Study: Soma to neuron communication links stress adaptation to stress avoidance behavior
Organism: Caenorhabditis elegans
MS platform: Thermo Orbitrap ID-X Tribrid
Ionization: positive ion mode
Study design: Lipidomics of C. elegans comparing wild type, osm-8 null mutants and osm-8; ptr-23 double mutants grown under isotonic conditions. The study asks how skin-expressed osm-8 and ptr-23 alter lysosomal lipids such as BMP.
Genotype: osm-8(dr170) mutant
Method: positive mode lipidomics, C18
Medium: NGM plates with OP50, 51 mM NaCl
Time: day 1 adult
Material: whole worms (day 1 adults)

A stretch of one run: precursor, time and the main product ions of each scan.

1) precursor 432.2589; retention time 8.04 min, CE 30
'88.112': 100
'99.045': 34
'129.212': 33
'59.060': 28
'50.476': 25
'113.392': 25
'73.468': 25
'51.846': 25
'186.647': 24

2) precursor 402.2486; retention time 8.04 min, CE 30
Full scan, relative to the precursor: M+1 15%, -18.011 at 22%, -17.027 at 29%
'88.112': 100
'353.251': 36
'183.136': 35
'104.143': 35

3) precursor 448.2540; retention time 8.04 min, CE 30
'88.112': 100
'97.065': 24
'68.982': 22
'63.079': 22

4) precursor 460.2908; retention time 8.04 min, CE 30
'119.086': 100
'159.065': 82
'383.317': 68
'88.112': 64
'325.889': 41
'325.698': 37
'330.680': 36

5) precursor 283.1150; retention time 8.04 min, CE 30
'205.545': 100
'137.430': 91
'89.992': 90
'164.455': 72

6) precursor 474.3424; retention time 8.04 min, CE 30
'88.112': 100
'108.020': 54
'393.942': 45
'416.735': 44
'53.052': 43
'82.969': 43
'360.046': 43
'59.060': 42
'242.125': 39

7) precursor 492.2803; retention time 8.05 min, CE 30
'102.128': 100
'72.719': 43
'169.962': 43
'205.402': 39
'83.174': 38
'94.332': 38
'88.192': 38

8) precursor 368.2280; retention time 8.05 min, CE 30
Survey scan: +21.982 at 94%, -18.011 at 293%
'70.075': 100
'342.899': 95
'331.128': 83

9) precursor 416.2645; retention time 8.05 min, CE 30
'88.112': 100
'72.965': 27
'52.531': 26

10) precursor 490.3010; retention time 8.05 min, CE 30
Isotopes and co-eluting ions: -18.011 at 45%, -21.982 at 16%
'88.112': 100
'146.812': 47
'193.089': 46
'288.908': 45
'93.856': 45
'450.109': 44
'96.961': 44
'302.818': 44
'99.044': 41
'60.954': 37

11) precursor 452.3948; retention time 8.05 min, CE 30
'71.544': 100
'218.316': 98
'389.894': 95
'184.574': 93
'89.059': 90
'112.158': 89

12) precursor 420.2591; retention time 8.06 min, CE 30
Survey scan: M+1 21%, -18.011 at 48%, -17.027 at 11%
'59.060': 100
'88.112': 71
'146.633': 59
'141.217': 51
'410.373': 50
'52.428': 46
'58.854': 45
'76.327': 45
'65.467': 42
